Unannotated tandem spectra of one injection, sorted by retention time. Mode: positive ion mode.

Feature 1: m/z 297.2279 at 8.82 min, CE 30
mz: [60.056,72.081,114.103,131.129]
rel_int: [6,7,6,100]

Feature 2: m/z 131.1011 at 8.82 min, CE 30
mz: [60.056,72.081,97.076,114.103]
rel_int: [39,100,5,31]

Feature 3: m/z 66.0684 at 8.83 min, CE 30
mz: [54.648,55.055,56.064,56.838,59.852,60.056]
rel_int: [10,100,9,9,11,46]

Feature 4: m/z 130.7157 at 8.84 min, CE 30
mz: [60.056,72.081,97.076,114.103]
rel_int: [41,100,6,32]

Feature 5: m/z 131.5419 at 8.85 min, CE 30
mz: [60.056,72.081,97.076,114.103]
rel_int: [38,100,5,25]

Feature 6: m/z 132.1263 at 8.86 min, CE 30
mz: [60.056,61.053,61.059,72.081,73.084,98.079,114.102,115.106]
rel_int: [54,9,14,52,100,9,3,36]

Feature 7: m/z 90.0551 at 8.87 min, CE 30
mz: [72.081]
rel_int: [100]

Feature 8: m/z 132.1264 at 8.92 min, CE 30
mz: [60.056,61.011,61.053,61.059,72.081,73.084,98.079,114.103,115.107]
rel_int: [47,7,10,11,50,100,4,2,35]

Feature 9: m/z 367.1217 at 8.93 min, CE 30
mz: [367.121]
rel_int: [100]

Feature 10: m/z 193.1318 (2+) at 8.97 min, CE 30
mz: [51.165,55.018,58.065,59.073,60.081,70.065,71.049,88.186,89.984,107.960,112.087,112.579,124.076,126.576,135.581,142.086,149.597,150.099,152.071,163.594,169.960,170.129,171.136,172.122,175.118,193.132,219.135,226.166,228.171,229.129,229.155,244.398,270.157,325.221,335.315,379.766]
rel_int: [1,1,5,5,6,18,2,1,1,3,7,3,4,1,3,1,17,1,1,1,1,1,3,1,4,100,1,1,4,3,16,1,4,1,1,1]

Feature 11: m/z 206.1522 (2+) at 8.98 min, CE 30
mz: [51.536,51.539,58.065,60.081,84.081,183.150,184.157,206.152,217.887,241.154]
rel_int: [1,1,2,1,5,1,4,100,1,5]

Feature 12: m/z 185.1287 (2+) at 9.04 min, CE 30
mz: [57.034,58.065,59.049,67.054,84.081,85.065,87.100,95.049,98.078,117.980,126.091,128.107,137.071,139.597,149.071,153.613,154.114,161.970,167.082,176.124,185.129,195.148,222.160,223.144,240.171,241.154,242.159,266.187,352.223,353.227]
rel_int: [1,19,3,14,100,21,1,4,11,4,1,6,1,1,4,37,5,2,5,6,89,7,2,4,65,53,5,3,32,3]

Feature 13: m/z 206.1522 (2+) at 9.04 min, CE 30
mz: [51.536,51.539,58.066,60.081,84.081,128.107,138.092,143.154,183.150,184.157,206.152,240.171,241.155]
rel_int: [1,1,2,1,4,1,1,1,1,3,100,1,4]

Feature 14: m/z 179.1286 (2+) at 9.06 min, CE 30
mz: [56.050,59.050,60.081,67.054,70.065,76.022,84.081,85.065,85.084,92.078,95.049,124.076,130.087,135.595,141.103,142.086,147.613,148.114,152.071,162.023,169.097,170.123,179.129,183.149,210.160,218.479,228.171,228.197,229.155,230.158,235.144,253.155,254.185,281.150,340.223,341.225]
rel_int: [1,2,6,16,8,5,100,19,2,12,4,5,1,2,2,7,46,4,22,1,9,5,66,6,4,3,60,1,47,3,1,1,4,5,24,3]

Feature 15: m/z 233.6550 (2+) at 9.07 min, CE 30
mz: [58.065,70.065,76.022,84.081,87.055,114.103,116.071,126.091,128.107,130.050,131.129,142.996,153.612,160.023,170.118,173.140,174.112,176.123,197.140,200.054,216.085,217.084,225.142,233.655,240.171,241.154,306.182,306.218,307.219,334.212,335.215,351.240,352.242,369.202,369.250,370.253]
rel_int: [5,95,8,12,1,2,49,5,2,3,1,1,5,2,5,4,4,5,4,1,1,1,13,100,18,2,1,21,2,13,1,46,2,2,33,4]

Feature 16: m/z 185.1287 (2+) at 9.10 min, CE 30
mz: [58.065,67.055,70.065,84.081,85.065,87.100,95.049,98.078,113.060,116.972,117.980,126.091,128.108,129.102,130.086,149.071,153.612,154.114,167.081,167.118,176.124,185.129,195.150,218.476,222.159,223.144,240.142,240.171,241.154,242.158,266.187,352.223,353.226]
rel_int: [16,13,1,100,19,1,4,11,1,1,6,1,5,1,1,4,43,3,3,3,4,89,6,1,1,3,1,63,49,5,4,34,3]

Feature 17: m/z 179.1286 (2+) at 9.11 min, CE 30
mz: [58.066,59.049,60.081,67.054,70.065,76.022,84.081,85.065,92.078,95.049,116.017,124.076,130.086,141.102,142.087,144.012,147.613,148.114,152.071,162.022,169.097,170.123,179.129,183.150,210.160,214.865,214.888,228.171,228.197,229.155,230.158,253.156,254.187,281.150,340.224,341.228]
rel_int: [2,3,6,17,9,21,100,21,11,5,6,5,2,2,7,5,49,5,22,7,9,6,74,6,3,3,2,65,1,49,4,1,4,5,26,1]

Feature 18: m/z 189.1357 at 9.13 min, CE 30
mz: [60.081,84.081,130.086,144.139,189.139]
rel_int: [48,77,100,3,2]

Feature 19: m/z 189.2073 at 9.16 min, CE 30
mz: [60.081,84.081,130.086,144.138]
rel_int: [47,84,100,3]

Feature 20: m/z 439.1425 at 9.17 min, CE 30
mz: [277.090,439.142]
rel_int: [20,100]

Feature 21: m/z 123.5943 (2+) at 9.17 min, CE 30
mz: [57.034,58.065,59.049,59.073,60.081,67.054,78.063,78.565,80.050,81.070,83.061,84.081,85.065,92.078,92.580,95.049,97.052,99.091,100.075,100.591,113.059,117.102,118.086,118.106,123.594,128.071,131.117,143.118,155.118,170.082,175.107,183.149,184.153,201.159,229.155,230.158]
rel_int: [2,13,1,11,8,20,100,7,1,1,2,4,2,19,2,7,9,4,2,2,2,57,2,2,17,2,1,10,25,1,2,65,7,5,79,7]

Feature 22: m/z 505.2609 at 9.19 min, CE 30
mz: [72.081,89.107,212.780]
rel_int: [85,100,1]

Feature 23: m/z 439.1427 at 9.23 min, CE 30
mz: [277.090,439.142]
rel_int: [17,100]

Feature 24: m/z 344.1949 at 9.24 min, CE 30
mz: [86.097,125.000,184.074,215.081]
rel_int: [3,2,100,1]

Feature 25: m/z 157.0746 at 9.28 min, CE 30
mz: [84.064,95.061,96.064,110.071,111.075]
rel_int: [2,2,7,25,100]

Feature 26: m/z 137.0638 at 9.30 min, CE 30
mz: [63.976,75.030,91.058]
rel_int: [20,91,100]

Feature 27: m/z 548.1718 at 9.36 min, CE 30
mz: [86.097,146.982,206.055]
rel_int: [3,28,100]

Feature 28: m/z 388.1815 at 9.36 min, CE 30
mz: [76.006,184.074,357.823,388.183]
rel_int: [62,100,74,99]

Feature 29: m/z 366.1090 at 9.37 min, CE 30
mz: [91.523,366.109]
rel_int: [1,100]

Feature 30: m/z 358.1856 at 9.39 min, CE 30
mz: [86.096,125.000,175.119,184.073,358.185]
rel_int: [3,1,7,100,2]

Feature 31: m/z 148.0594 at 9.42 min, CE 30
mz: [55.055,84.044,98.060,102.055,148.060]
rel_int: [23,100,24,28,34]

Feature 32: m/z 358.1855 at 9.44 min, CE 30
mz: [86.097,175.119,184.074,358.186]
rel_int: [2,7,100,2]

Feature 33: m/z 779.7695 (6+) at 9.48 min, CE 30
mz: [353.218,564.774,621.316,621.817,638.368,677.858,678.359,734.400,734.901,757.910,758.411,758.911,813.430,821.939,822.442,878.482,878.982,966.195,966.530,966.863,967.197,992.045,992.546,1069.595,1069.926,1073.577,1074.078,1128.538,1130.126,1130.615,1241.625,1354.709,1467.796,1468.794,1514.813,1515.812]
rel_int: [18,26,51,22,21,53,30,44,26,87,54,20,19,26,19,49,43,68,100,69,27,29,25,27,18,25,26,26,20,24,24,22,36,23,40,25]

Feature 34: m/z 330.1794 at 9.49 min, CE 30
mz: [113.390,124.999,130.586,145.364,184.074,208.474,224.354]
rel_int: [4,5,4,3,100,4,4]

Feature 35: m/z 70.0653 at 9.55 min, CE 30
mz: [68.050,70.065]
rel_int: [2,100]

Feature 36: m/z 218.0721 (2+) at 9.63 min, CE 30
mz: [72.081,76.039,82.065,84.045,87.026,92.016,98.060,114.037,121.045,129.102,130.050,130.068,130.539,131.045,135.043,140.016,144.048,147.113,149.039,149.556,158.046,162.040,163.553,177.033,186.556,187.058,201.052,203.067,209.559,211.072,216.060,216.084,218.072,243.079,297.073,306.093]
rel_int: [15,36,5,87,4,6,29,4,4,10,28,5,20,5,69,6,5,10,13,43,6,16,69,55,100,6,24,11,25,4,6,10,5,20,53,10]

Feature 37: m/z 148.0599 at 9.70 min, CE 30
mz: [53.058,63.007,84.044,102.055,148.060]
rel_int: [12,17,100,20,21]

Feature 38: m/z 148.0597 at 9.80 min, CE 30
mz: [55.055,65.896,141.320]
rel_int: [100,76,88]

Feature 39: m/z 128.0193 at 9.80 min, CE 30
mz: [51.542,51.816,56.436,65.185,65.475,78.922,82.066,94.335,100.475,118.035]
rel_int: [77,74,91,74,85,94,92,83,74,100]

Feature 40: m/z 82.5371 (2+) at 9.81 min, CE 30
mz: [50.516,59.521,62.024,71.029,71.530,80.034,80.535,100.025,118.035]
rel_int: [1,2,4,100,11,23,2,6,1]

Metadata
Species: Arabidopsis thaliana
MS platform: Thermo Q Exactive HF hybrid Orbitrap
Sample: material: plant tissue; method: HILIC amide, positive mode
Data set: Arabidopsis Nit1 knockout metabolomics
